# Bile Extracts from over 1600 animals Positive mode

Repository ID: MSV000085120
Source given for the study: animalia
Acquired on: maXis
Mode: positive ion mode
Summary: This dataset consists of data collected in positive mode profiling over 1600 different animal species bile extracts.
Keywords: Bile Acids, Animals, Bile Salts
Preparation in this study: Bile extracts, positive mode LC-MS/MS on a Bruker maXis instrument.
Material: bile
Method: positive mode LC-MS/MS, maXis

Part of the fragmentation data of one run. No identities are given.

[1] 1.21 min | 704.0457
<pre>
644.0183, 999
645.0137, 204
602.0004, 94
643.8865, 67
352.9536, 54
</pre>

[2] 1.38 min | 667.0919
<pre>
622.0308, 999
623.0464, 157
540.0082, 103
276.1177, 54
455.9842, 52
511.0583, 48
517.9991, 48
</pre>

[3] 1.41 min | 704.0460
<pre>
644.0084, 999
645.0143, 182
602.0205, 121
601.9736, 72
582.0175, 62
657.9499, 40
</pre>

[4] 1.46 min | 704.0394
<pre>
644.0103, 999
645.0090, 229
602.0461, 108
643.8693, 100
622.0322, 80
602.0082, 60
374.7728, 57
646.0281, 57
601.9567, 55
366.0520, 52
</pre>

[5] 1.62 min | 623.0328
<pre>
540.0055, 999
623.0311, 999
477.9870, 413
558.0187, 381
393.9699, 248
475.9929, 244
415.9731, 194
455.9844, 165
413.9774, 156
541.0090, 109
331.9528, 95
351.9576, 81
289.9431, 70
539.8838, 54
</pre>

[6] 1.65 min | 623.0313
<pre>
540.0070, 999
623.0311, 992
477.9877, 369
558.0165, 355
475.9965, 251
393.9705, 248
455.9856, 211
413.9707, 148
415.9687, 147
331.9532, 144
541.0045, 93
353.9557, 86
457.9843, 84
351.9571, 73
</pre>

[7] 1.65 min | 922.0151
<pre>
922.0169, 999
622.0251, 67
677.9676, 32
</pre>

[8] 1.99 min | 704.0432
<pre>
644.0116, 999
644.9889, 132
645.0316, 109
643.8781, 95
602.0338, 90
646.0216, 80
582.0013, 77
698.0261, 59
530.9413, 56
327.9964, 55
643.7678, 50
</pre>

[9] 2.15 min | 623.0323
<pre>
623.0320, 999
540.0036, 923
477.9890, 383
558.0184, 326
455.9867, 227
393.9696, 214
475.9941, 213
413.9713, 167
415.9715, 137
541.0117, 120
331.9516, 108
351.9613, 84
289.9406, 80
457.9839, 73
</pre>

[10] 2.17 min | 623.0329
<pre>
540.0049, 999
623.0304, 975
477.9892, 467
558.0171, 378
393.9676, 250
475.9903, 229
455.9866, 193
413.9764, 133
415.9695, 133
331.9542, 127
541.0094, 115
457.9861, 92
351.9555, 91
291.9379, 70
</pre>

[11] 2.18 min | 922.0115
<pre>
922.0178, 999
644.0455, 58
563.9296, 41
</pre>

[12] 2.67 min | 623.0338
<pre>
540.0057, 999
623.0328, 940
558.0179, 387
477.9882, 378
393.9712, 251
475.9911, 231
455.9866, 197
413.9740, 135
541.0088, 132
415.9724, 122
351.9604, 109
331.9508, 96
457.9800, 81
289.9423, 64
</pre>

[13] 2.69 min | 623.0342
<pre>
623.0300, 999
540.0073, 987
477.9889, 410
558.0148, 345
475.9936, 267
393.9703, 254
455.9880, 229
415.9720, 164
413.9774, 141
541.0042, 126
331.9534, 117
351.9557, 103
290.9272, 73
289.9432, 64
</pre>

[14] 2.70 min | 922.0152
<pre>
922.0095, 999
301.0721, 414
790.0016, 79
302.0681, 59
303.0247, 42
291.0307, 35
723.5314, 35
829.0671, 35
</pre>

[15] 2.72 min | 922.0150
<pre>
922.0215, 999
301.0774, 174
789.9985, 61
301.0368, 54
323.0374, 49
104.1114, 41
412.4948, 37
677.9606, 37
301.1407, 36
643.9926, 33
242.0612, 33
310.0787, 32
304.1020, 32
774.7965, 31
</pre>

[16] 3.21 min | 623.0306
<pre>
540.0063, 999
623.0330, 894
477.9866, 417
558.0168, 357
393.9691, 231
475.9945, 222
455.9894, 198
413.9783, 154
541.0059, 138
415.9719, 133
331.9521, 117
351.9613, 116
289.9425, 80
457.9872, 69
</pre>

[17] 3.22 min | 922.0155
<pre>
922.0127, 999
677.9841, 57
321.1404, 39
243.9505, 38
907.2182, 37
</pre>

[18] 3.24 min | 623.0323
<pre>
540.0062, 999
623.0300, 972
477.9885, 434
558.0155, 330
475.9944, 258
393.9709, 247
455.9899, 235
413.9768, 139
541.0009, 135
415.9701, 131
331.9540, 115
351.9566, 99
457.9834, 84
289.9441, 69
</pre>

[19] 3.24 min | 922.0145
<pre>
175.0308, 999
702.1218, 936
</pre>

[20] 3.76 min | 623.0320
<pre>
623.0329, 999
540.0060, 814
558.0179, 379
477.9876, 359
393.9687, 231
455.9843, 220
475.9916, 206
331.9542, 133
413.9750, 132
415.9691, 104
541.0139, 102
351.9627, 90
478.9855, 72
289.9473, 57
</pre>

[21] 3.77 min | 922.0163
<pre>
922.0236, 999
691.2729, 69
556.2151, 54
838.5834, 52
366.9336, 48
</pre>

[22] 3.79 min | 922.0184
<pre>
922.0185, 999
789.9427, 54
644.0177, 54
790.0071, 52
306.0512, 49
220.0980, 46
576.2656, 45
686.4778, 44
</pre>

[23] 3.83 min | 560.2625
<pre>
560.2625, 999
558.2493, 370
558.1838, 94
558.0969, 50
120.0776, 42
150.0027, 32
187.0965, 32
</pre>

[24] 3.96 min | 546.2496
<pre>
546.2466, 999
281.2275, 57
156.0271, 35
159.1266, 33
522.2231, 29
504.2088, 28
528.2454, 28
215.1379, 26
460.2444, 25
229.1491, 25
331.1890, 25
472.2217, 25
490.2174, 24
223.1480, 23
</pre>

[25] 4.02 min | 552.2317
<pre>
552.2308, 999
534.2166, 106
148.0030, 71
535.2305, 36
536.2712, 35
411.2220, 30
411.2538, 29
518.2518, 28
516.2114, 22
501.2307, 19
149.0015, 18
517.2101, 17
520.2275, 16
393.2237, 15
</pre>

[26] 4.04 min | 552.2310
<pre>
552.2291, 999
536.2620, 80
500.2283, 79
147.9998, 73
411.2454, 73
535.2245, 72
518.2426, 59
534.2170, 52
163.0780, 37
412.2634, 36
535.0176, 33
536.2162, 32
227.1847, 30
373.1910, 29
</pre>

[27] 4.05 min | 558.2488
<pre>
558.2489, 999
335.2276, 30
556.2482, 29
165.0766, 21
523.2253, 20
552.2094, 19
229.1657, 19
417.2367, 19
126.0182, 18
148.0002, 18
334.2505, 18
157.1049, 17
448.1922, 17
540.2280, 17
</pre>

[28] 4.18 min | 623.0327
<pre>
623.0311, 999
540.0051, 992
477.9900, 378
558.0162, 345
475.9925, 231
393.9709, 206
455.9874, 193
415.9738, 150
413.9776, 146
331.9530, 125
541.0065, 125
351.9586, 79
457.9853, 60
289.9456, 60
</pre>

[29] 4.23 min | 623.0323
<pre>
623.0314, 999
540.0062, 996
477.9901, 380
558.0175, 351
475.9964, 241
393.9709, 221
455.9855, 201
413.9747, 146
415.9724, 134
541.0112, 124
331.9536, 122
351.9591, 81
289.9410, 67
291.9403, 57
</pre>

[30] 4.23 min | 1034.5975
<pre>
462.2657, 999
480.2762, 497
498.2864, 329
463.2689, 326
481.2796, 161
337.2506, 124
516.2975, 122
499.2894, 105
464.2673, 99
1031.5942, 59
482.2780, 49
1032.5951, 43
517.3007, 41
500.2875, 37
</pre>

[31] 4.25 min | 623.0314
<pre>
540.0050, 999
623.0314, 971
477.9882, 392
558.0170, 316
393.9703, 241
475.9940, 224
455.9872, 197
413.9775, 177
541.0088, 134
415.9694, 125
331.9538, 111
351.9586, 100
457.9856, 67
478.9852, 52
</pre>

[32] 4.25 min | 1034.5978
<pre>
462.2656, 999
480.2761, 514
498.2872, 331
463.2692, 320
481.2794, 164
337.2508, 127
516.2971, 124
499.2899, 108
464.2677, 98
1031.5917, 61
482.2778, 52
1032.5941, 43
517.3015, 39
338.2533, 36
</pre>

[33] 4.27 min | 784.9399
<pre>
538.2804, 999
462.2658, 859
480.2733, 358
539.2843, 271
520.2714, 264
463.2688, 237
498.2874, 207
337.2524, 149
481.2851, 109
540.2859, 103
502.2597, 99
413.2616, 82
516.2995, 80
499.2880, 73
</pre>

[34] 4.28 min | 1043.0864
<pre>
538.2803, 999
498.2871, 607
462.2680, 519
480.2761, 519
516.3004, 349
1031.5980, 344
539.2831, 328
1032.6039, 212
499.2904, 184
463.2715, 168
517.3044, 141
481.2770, 139
1033.5969, 98
540.2827, 89
</pre>

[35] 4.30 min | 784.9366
<pre>
538.2821, 999
462.2669, 884
539.2826, 328
480.2773, 325
520.2679, 274
463.2687, 267
498.2879, 202
337.2521, 155
502.2571, 136
481.2774, 119
521.2712, 97
540.2808, 90
464.2645, 80
413.2634, 65
</pre>

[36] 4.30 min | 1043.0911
<pre>
538.2784, 999
498.2885, 717
462.2662, 636
480.2764, 599
516.2990, 402
1031.5945, 388
539.2810, 380
1032.5974, 248
463.2710, 185
499.2952, 165
481.2777, 161
1033.5928, 134
517.3037, 106
540.2826, 105
</pre>

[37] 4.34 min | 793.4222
<pre>
462.2658, 999
538.2770, 741
463.2708, 301
480.2829, 282
337.2501, 199
520.2699, 191
539.2758, 183
560.2553, 141
481.2792, 106
498.2852, 103
500.2088, 92
502.2542, 86
464.2693, 85
499.2945, 82
</pre>

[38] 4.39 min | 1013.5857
<pre>
462.2659, 999
480.2760, 420
463.2701, 220
498.2893, 199
337.2517, 157
481.2865, 94
520.2723, 87
464.2455, 76
516.3027, 62
499.2928, 56
338.2534, 52
482.2695, 49
462.1577, 35
126.0234, 34
</pre>

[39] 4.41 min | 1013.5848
<pre>
462.2657, 999
480.2751, 387
463.2718, 364
337.2485, 232
498.2883, 187
481.2794, 128
520.2669, 107
464.2751, 105
499.2938, 81
338.2475, 74
480.2124, 68
560.2610, 52
319.2411, 49
516.3018, 40
</pre>

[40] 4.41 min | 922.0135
<pre>
922.0100, 999
560.2641, 105
789.9899, 81
462.2403, 59
800.4009, 55
256.2220, 53
561.2604, 53
560.1765, 52
498.3070, 50
498.2085, 50
481.2724, 49
593.2600, 48
</pre>

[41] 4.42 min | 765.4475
<pre>
462.2678, 999
480.2751, 475
498.2892, 288
463.2602, 241
337.2428, 208
481.2805, 206
520.2631, 163
208.0580, 135
560.2590, 112
464.2682, 108
516.2862, 102
480.2070, 96
517.2967, 81
375.2176, 70
</pre>

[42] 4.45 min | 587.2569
<pre>
587.2555, 999
569.2260, 56
569.2557, 54
551.2044, 50
507.2995, 40
554.2510, 39
557.2501, 38
570.2230, 38
413.2358, 37
533.2208, 35
507.2478, 35
569.2954, 35
492.3282, 33
558.0204, 30
</pre>

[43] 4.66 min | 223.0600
<pre>
207.0329, 999
191.0015, 776
209.0142, 721
169.0328, 273
208.0298, 268
210.0037, 192
192.0071, 140
211.0085, 117
193.0063, 98
189.0236, 91
217.0028, 89
218.0018, 80
151.0222, 79
169.1057, 78
</pre>

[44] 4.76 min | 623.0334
<pre>
540.0055, 999
623.0302, 915
477.9883, 358
558.0151, 297
393.9670, 221
475.9936, 213
455.9872, 184
415.9719, 145
413.9775, 138
541.0109, 114
351.9604, 106
331.9507, 104
457.9838, 76
289.9458, 67
</pre>

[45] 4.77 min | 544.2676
<pre>
544.2641, 999
461.3229, 819
462.3261, 348
463.3264, 76
443.3067, 75
369.2607, 60
464.3265, 48
201.1579, 47
444.3229, 45
542.2504, 42
369.2284, 41
145.0984, 36
159.1065, 32
426.3070, 32
</pre>

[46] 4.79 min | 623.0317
<pre>
540.0059, 999
623.0303, 967
558.0189, 353
477.9896, 334
475.9923, 242
455.9824, 205
415.9731, 189
393.9668, 173
541.0109, 140
413.9728, 139
331.9509, 139
351.9595, 107
289.9382, 65
559.0137, 56
</pre>

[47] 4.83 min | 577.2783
<pre>
577.2789, 999
142.9392, 114
538.2524, 49
461.2931, 30
575.2531, 23
556.2608, 21
462.2747, 16
539.2446, 16
381.3253, 15
160.1224, 13
445.2649, 13
457.3445, 13
458.3214, 13
541.2637, 12
</pre>

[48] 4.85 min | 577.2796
<pre>
577.2777, 999
142.9378, 182
457.3258, 41
538.2698, 16
475.3521, 16
571.2665, 15
476.3389, 14
539.2556, 13
462.2491, 13
458.3158, 12
463.2637, 12
575.2535, 12
458.3510, 10
570.7661, 10
</pre>

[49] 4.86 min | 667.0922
<pre>
622.0294, 999
577.2823, 143
623.0361, 132
540.0156, 125
589.2662, 120
590.2772, 78
478.0142, 61
415.9782, 54
573.2582, 54
593.2587, 52
165.0638, 44
443.3069, 43
578.2374, 43
539.9681, 43
</pre>

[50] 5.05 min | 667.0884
<pre>
622.0314, 999
621.9539, 190
623.0472, 143
540.0016, 125
554.2686, 59
475.9970, 47
611.2664, 43
624.0328, 40
603.2795, 40
153.0461, 39
558.0312, 39
427.2707, 38
515.1965, 38
515.2344, 37
</pre>

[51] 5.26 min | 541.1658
<pre>
541.1645, 999
335.1117, 257
147.9986, 105
251.0970, 74
484.0824, 58
335.0728, 51
414.2253, 49
339.2214, 48
502.2709, 48
159.1201, 47
484.2177, 46
408.1518, 46
186.1265, 44
415.2433, 43
</pre>

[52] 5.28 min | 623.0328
<pre>
540.0064, 999
623.0334, 977
477.9894, 413
558.0176, 376
393.9713, 277
475.9929, 227
455.9869, 195
413.9754, 168
331.9551, 160
541.0134, 135
415.9709, 134
289.9456, 111
351.9619, 103
457.9848, 77
</pre>

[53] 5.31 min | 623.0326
<pre>
540.0079, 999
623.0322, 914
477.9894, 389
558.0204, 346
393.9676, 271
475.9899, 249
415.9742, 219
455.9868, 204
331.9567, 162
413.9776, 161
541.0067, 141
289.9453, 82
457.9889, 77
351.9600, 75
</pre>

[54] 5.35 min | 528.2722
<pre>
528.2735, 999
364.1501, 32
134.9906, 31
301.1407, 31
322.2051, 31
199.0571, 31
249.1767, 31
</pre>

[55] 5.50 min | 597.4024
<pre>
367.3336, 999
141.0177, 452
573.2709, 326
368.3359, 287
147.1161, 206
161.1297, 203
255.2085, 165
257.2234, 155
203.1786, 154
215.1754, 153
555.2607, 149
243.2111, 120
175.1465, 114
229.1915, 105
</pre>

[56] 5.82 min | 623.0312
<pre>
540.0063, 999
623.0319, 972
477.9893, 456
558.0150, 352
393.9728, 285
475.9953, 245
455.9825, 213
415.9699, 165
413.9765, 155
541.0098, 127
351.9590, 116
478.9814, 95
331.9527, 87
289.9382, 79
</pre>

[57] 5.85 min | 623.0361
<pre>
540.0050, 999
623.0328, 927
558.0172, 411
477.9901, 382
475.9950, 223
393.9716, 196
455.9886, 191
413.9735, 149
415.9731, 144
541.0095, 118
331.9532, 113
351.9594, 94
289.9461, 73
287.9478, 68
</pre>

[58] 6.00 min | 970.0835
<pre>
349.0583, 999
644.0077, 294
350.0608, 239
367.0718, 109
348.9859, 101
135.0039, 74
104.1084, 64
390.0844, 59
645.0220, 57
184.0667, 46
325.2499, 42
544.3045, 39
967.4148, 38
496.9976, 38
</pre>

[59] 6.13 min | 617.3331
<pre>
441.2938, 999
540.0047, 419
442.3035, 389
617.3351, 244
558.0200, 161
443.2996, 150
455.9734, 142
477.9705, 125
393.9537, 109
336.9544, 106
476.0051, 104
163.1142, 94
419.3519, 87
539.9220, 87
</pre>

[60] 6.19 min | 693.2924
<pre>
517.2567, 999
613.3285, 433
437.2984, 267
518.2581, 261
184.0703, 108
613.2869, 105
499.2620, 84
517.1625, 82
614.3842, 66
519.2491, 57
226.9486, 57
365.1313, 56
438.3037, 54
614.3519, 54
</pre>
